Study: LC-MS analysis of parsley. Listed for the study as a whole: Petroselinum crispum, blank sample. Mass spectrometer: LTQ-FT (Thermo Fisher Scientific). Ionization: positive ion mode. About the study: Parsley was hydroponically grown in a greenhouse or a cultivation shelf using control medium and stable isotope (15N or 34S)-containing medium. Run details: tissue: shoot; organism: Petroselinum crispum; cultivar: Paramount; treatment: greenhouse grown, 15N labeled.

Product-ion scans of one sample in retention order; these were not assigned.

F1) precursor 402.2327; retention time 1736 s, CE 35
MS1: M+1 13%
195.121 (999), 209.116 (31)

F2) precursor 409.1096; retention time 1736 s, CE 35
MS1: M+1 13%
145.175 (34), 145.905 (41), 210.157 (34), 229.234 (127), 247.068 (871), 261.086 (39), 268.085 (33), 275.946 (41), 276.898 (247), 279.241 (47), 285.105 (31), 290.192 (314), 290.960 (911), 304.380 (35), 323.291 (43), 327.243 (34), 333.043 (42), 343.349 (31), 347.204 (64), 349.269 (38), 360.792 (34), 362.980 (116), 363.891 (33), 365.235 (65), 373.208 (87), 379.071 (999), 380.137 (31), 381.713 (76), 390.447 (103), 391.224 (450), 399.294 (39)

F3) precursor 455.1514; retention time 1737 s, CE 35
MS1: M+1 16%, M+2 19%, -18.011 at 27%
162.977 (73), 166.985 (37), 277.016 (35), 295.102 (158), 321.024 (345), 337.154 (46), 338.794 (317), 413.180 (32), 421.255 (74), 437.244 (31), 438.474 (104), 439.210 (999), 447.779 (59)

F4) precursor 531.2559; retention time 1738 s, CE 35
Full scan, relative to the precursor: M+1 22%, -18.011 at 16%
167.063 (999), 357.224 (34), 368.999 (51), 413.072 (48), 469.192 (36), 483.065 (30), 512.513 (41), 513.145 (294)

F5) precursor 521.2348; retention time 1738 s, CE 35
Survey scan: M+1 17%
164.972 (41), 166.985 (999), 283.120 (40), 299.268 (53), 403.098 (390), 502.531 (35), 503.186 (89)

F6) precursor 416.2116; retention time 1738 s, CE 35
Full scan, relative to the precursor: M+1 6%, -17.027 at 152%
163.056 (108), 190.997 (112), 209.119 (999), 218.998 (41)

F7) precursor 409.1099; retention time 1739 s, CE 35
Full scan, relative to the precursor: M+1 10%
143.025 (31), 183.027 (57), 204.879 (38), 229.139 (104), 233.082 (53), 243.117 (31), 244.988 (64), 247.118 (679), 260.739 (58), 262.987 (45), 274.944 (38), 277.035 (135), 279.118 (34), 287.153 (35), 289.950 (259), 290.992 (710), 306.775 (50), 310.043 (53), 319.064 (30), 329.239 (36), 330.908 (58), 333.079 (53), 335.176 (89), 339.846 (39), 347.312 (60), 349.143 (102), 350.193 (55), 351.163 (157), 355.132 (38), 363.433 (62), 365.043 (51), 373.100 (162), 376.902 (44), 379.136 (999), 390.309 (102), 391.206 (465)

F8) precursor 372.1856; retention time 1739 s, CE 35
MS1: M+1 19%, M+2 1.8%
114.976 (61), 132.837 (31), 165.087 (510), 174.961 (45), 210.088 (58), 222.962 (135), 294.903 (999), 312.296 (80), 327.220 (126), 336.306 (32), 354.206 (325), 355.003 (205)

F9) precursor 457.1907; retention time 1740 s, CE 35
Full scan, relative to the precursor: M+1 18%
162.959 (46), 258.997 (34), 276.922 (42), 295.294 (148), 302.972 (38), 320.887 (334), 338.836 (317), 413.275 (45), 421.211 (46), 438.316 (50), 439.160 (999)

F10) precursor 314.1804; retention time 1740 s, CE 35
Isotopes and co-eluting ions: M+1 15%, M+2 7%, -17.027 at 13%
135.042 (175), 254.088 (41), 267.247 (37), 286.320 (173), 296.296 (999), 296.939 (464), 300.233 (111)

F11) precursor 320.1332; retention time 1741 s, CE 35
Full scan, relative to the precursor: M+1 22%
108.960 (157), 141.035 (999), 157.007 (64), 157.972 (75), 179.916 (80), 205.096 (41), 216.139 (38), 260.972 (543), 267.099 (224), 303.197 (207), 310.811 (74)

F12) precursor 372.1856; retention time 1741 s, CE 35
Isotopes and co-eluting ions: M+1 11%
114.863 (34), 123.957 (34), 133.013 (63), 150.097 (44), 151.060 (38), 164.970 (888), 175.029 (52), 193.215 (37), 222.934 (244), 258.715 (236), 283.036 (61), 291.880 (58), 294.171 (138), 295.000 (999), 302.162 (37), 309.362 (30), 312.390 (42), 313.287 (30), 326.960 (552), 336.326 (44), 342.270 (33), 353.090 (33), 354.173 (517), 354.859 (420), 363.034 (62)

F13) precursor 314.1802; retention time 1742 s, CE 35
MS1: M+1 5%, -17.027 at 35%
134.985 (215), 152.104 (37), 268.710 (34), 271.059 (64), 286.282 (242), 290.968 (31), 296.328 (999), 296.977 (934), 300.195 (64), 304.708 (62)

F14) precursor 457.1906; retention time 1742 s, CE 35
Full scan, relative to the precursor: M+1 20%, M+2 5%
276.969 (60), 280.948 (82), 295.120 (183), 305.199 (34), 320.859 (231), 337.997 (34), 339.066 (206), 439.166 (999)

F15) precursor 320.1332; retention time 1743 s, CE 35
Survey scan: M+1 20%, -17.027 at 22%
108.976 (138), 140.906 (999), 157.056 (101), 158.011 (57), 179.993 (90), 206.109 (32), 260.090 (40), 261.096 (371), 267.017 (299), 301.877 (100), 302.848 (638)

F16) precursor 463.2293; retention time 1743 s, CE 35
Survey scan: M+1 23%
167.005 (999), 218.998 (211), 220.054 (38), 287.138 (118), 297.000 (40), 301.081 (40), 345.141 (44), 363.003 (58), 380.984 (102), 444.240 (218), 445.282 (135)

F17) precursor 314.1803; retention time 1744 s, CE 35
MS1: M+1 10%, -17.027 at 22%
132.982 (30), 134.827 (712), 169.128 (34), 184.110 (39), 192.113 (31), 197.985 (39), 214.253 (99), 227.965 (75), 229.121 (48), 241.812 (67), 251.171 (59), 251.990 (54), 254.131 (230), 254.833 (103), 256.273 (42), 264.902 (55), 266.287 (42), 268.072 (53), 269.205 (42), 271.025 (147), 272.972 (94), 279.150 (49), 284.245 (36), 295.831 (999), 300.085 (349)

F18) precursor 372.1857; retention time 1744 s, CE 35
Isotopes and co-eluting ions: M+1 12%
165.020 (999), 190.167 (38), 192.118 (61), 202.970 (42), 210.250 (102), 223.169 (145), 258.986 (93), 295.114 (296), 296.232 (58), 300.673 (62), 326.845 (667), 329.266 (50), 334.692 (30), 343.308 (33), 354.363 (390), 355.019 (191), 356.030 (37)

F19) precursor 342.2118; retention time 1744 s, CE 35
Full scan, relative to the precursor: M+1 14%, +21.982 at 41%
116.950 (85), 134.905 (999), 296.314 (81), 297.004 (315), 324.290 (198)

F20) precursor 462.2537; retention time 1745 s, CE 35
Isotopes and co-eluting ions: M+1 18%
165.991 (86), 195.135 (58), 218.950 (704), 237.045 (53), 301.005 (33), 345.174 (130), 363.018 (105), 381.023 (319), 426.315 (45), 444.140 (999)

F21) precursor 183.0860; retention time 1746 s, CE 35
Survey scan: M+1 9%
68.956 (42), 99.004 (32), 111.030 (33), 129.004 (121), 141.911 (180), 146.965 (584), 164.954 (999)

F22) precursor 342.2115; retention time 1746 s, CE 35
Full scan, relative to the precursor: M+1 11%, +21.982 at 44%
116.907 (79), 134.886 (999), 296.159 (77), 296.852 (315)

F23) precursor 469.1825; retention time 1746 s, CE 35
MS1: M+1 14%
151.070 (32), 162.958 (55), 165.173 (32), 167.087 (999), 205.080 (45), 213.040 (43), 243.087 (33), 253.182 (230), 259.089 (96), 271.052 (86), 277.232 (80), 289.247 (116), 307.122 (331), 313.192 (102), 321.141 (218), 339.152 (50), 351.099 (812), 382.911 (84), 407.185 (44), 415.220 (35), 425.339 (55), 426.236 (42), 428.083 (36), 433.164 (82), 451.269 (590), 460.480 (45)

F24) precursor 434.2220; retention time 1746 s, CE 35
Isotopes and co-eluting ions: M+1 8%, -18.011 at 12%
219.023 (280), 344.981 (102), 363.175 (119), 380.924 (999), 416.200 (273)

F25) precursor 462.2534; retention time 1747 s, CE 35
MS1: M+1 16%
166.101 (93), 195.206 (72), 207.008 (33), 218.940 (784), 236.975 (86), 345.067 (161), 363.256 (171), 380.458 (41), 381.068 (303), 426.333 (40), 444.265 (999)

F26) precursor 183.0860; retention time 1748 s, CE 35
68.952 (33), 110.916 (34), 128.969 (103), 141.815 (168), 146.989 (583), 164.944 (999)

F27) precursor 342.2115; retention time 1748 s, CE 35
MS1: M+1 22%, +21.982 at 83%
116.966 (108), 134.954 (999), 296.109 (71), 296.754 (362), 314.374 (202), 324.331 (188)

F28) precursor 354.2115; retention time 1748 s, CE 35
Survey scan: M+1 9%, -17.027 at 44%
139.163 (102), 156.901 (215), 175.135 (136), 187.884 (37), 212.152 (59), 257.948 (116), 263.316 (40), 267.877 (42), 278.168 (30), 279.070 (39), 310.248 (35), 313.248 (112), 326.382 (999), 331.031 (43), 336.136 (338), 336.991 (209), 345.194 (69)

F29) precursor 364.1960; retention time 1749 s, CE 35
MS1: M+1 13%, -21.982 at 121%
121.052 (143), 148.970 (47), 155.016 (67), 167.052 (605), 185.019 (999), 202.134 (175), 208.927 (45), 213.151 (45), 266.067 (49), 277.908 (136), 305.017 (220), 306.066 (69), 306.840 (142), 311.261 (50), 318.078 (112), 329.181 (88), 355.197 (118)

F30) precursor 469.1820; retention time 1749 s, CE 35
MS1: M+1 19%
162.965 (64), 167.085 (999), 179.064 (39), 253.211 (54), 271.047 (174), 289.052 (74), 290.002 (63), 307.058 (92), 313.158 (59), 321.157 (84), 339.315 (44), 351.171 (544), 371.181 (35), 421.032 (34), 425.102 (44), 433.193 (32), 451.070 (313), 452.131 (56)

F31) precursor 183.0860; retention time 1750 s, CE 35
68.980 (34), 110.997 (41), 129.012 (99), 146.940 (560), 164.953 (999)

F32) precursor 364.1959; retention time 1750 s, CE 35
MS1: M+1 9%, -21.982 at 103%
120.850 (38), 167.056 (405), 174.173 (32), 184.896 (999), 213.069 (40), 217.090 (65), 226.021 (37), 233.292 (60), 241.293 (40), 277.935 (44), 298.227 (75), 306.276 (38), 310.814 (33), 319.082 (51), 320.033 (32), 341.318 (32), 347.373 (82), 349.917 (75), 355.286 (91)

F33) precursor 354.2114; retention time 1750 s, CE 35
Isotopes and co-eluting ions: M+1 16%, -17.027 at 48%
113.002 (43), 116.072 (31), 139.132 (96), 175.019 (195), 192.115 (83), 231.953 (39), 234.083 (54), 257.986 (367), 275.210 (43), 278.233 (37), 290.939 (49), 296.983 (34), 309.857 (56), 311.360 (71), 317.966 (86), 318.888 (116), 326.344 (999), 330.955 (33), 334.299 (55), 336.187 (469), 336.969 (135), 343.786 (51)

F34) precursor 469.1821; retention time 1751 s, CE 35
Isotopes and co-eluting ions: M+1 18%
148.985 (44), 163.120 (45), 167.112 (999), 253.149 (128), 261.058 (59), 271.164 (106), 272.128 (45), 289.106 (207), 290.093 (34), 295.328 (48), 303.269 (104), 305.191 (45), 307.050 (361), 313.227 (48), 315.088 (36), 317.117 (74), 321.228 (78), 339.277 (175), 351.162 (626), 415.170 (148), 428.052 (36), 433.125 (45), 437.848 (40), 450.673 (56), 451.299 (505), 459.690 (67)

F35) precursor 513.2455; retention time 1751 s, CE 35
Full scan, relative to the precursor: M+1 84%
167.004 (999), 394.990 (32), 495.110 (91)

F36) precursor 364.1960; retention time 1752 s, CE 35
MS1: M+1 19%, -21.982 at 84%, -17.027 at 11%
112.880 (40), 134.949 (34), 160.820 (31), 166.926 (404), 172.960 (36), 176.081 (41), 183.049 (34), 185.032 (999), 202.175 (156), 225.973 (38), 231.046 (31), 246.008 (32), 255.915 (76), 261.989 (89), 266.211 (58), 277.839 (149), 288.305 (36), 298.015 (54), 299.079 (67), 302.168 (36), 311.204 (60), 318.954 (150), 320.186 (36), 328.262 (120), 331.860 (53), 346.033 (500), 347.000 (199), 349.770 (40), 354.677 (32)

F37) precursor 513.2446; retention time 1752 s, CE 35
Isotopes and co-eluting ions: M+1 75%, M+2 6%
167.014 (999), 351.088 (33), 495.071 (92)

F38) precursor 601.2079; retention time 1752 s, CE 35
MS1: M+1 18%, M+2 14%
254.933 (31), 307.038 (46), 355.008 (35), 384.272 (43), 409.245 (31), 424.752 (67), 425.442 (68), 439.166 (999), 440.257 (50), 443.470 (44), 453.081 (57), 469.033 (89), 470.860 (63), 479.094 (41), 483.141 (36), 557.357 (63), 583.089 (154)

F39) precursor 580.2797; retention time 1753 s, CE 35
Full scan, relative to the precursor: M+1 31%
239.131 (999), 400.899 (71)

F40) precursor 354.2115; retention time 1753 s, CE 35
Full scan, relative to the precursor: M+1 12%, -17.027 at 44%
123.027 (144), 156.998 (445), 169.971 (164), 174.183 (169), 174.839 (263), 177.222 (90), 177.931 (105), 191.142 (75), 193.909 (100), 196.131 (214), 222.157 (124), 230.254 (76), 231.077 (190), 250.129 (184), 251.906 (233), 253.992 (60), 257.854 (643), 263.951 (318), 268.248 (119), 276.283 (60), 278.056 (254), 290.941 (684), 295.162 (160), 295.864 (60), 298.184 (136), 308.669 (80), 310.120 (415), 310.811 (62), 312.268 (169), 313.382 (669), 318.801 (611), 322.084 (70), 327.312 (85), 336.189 (999), 337.266 (268), 345.087 (243)
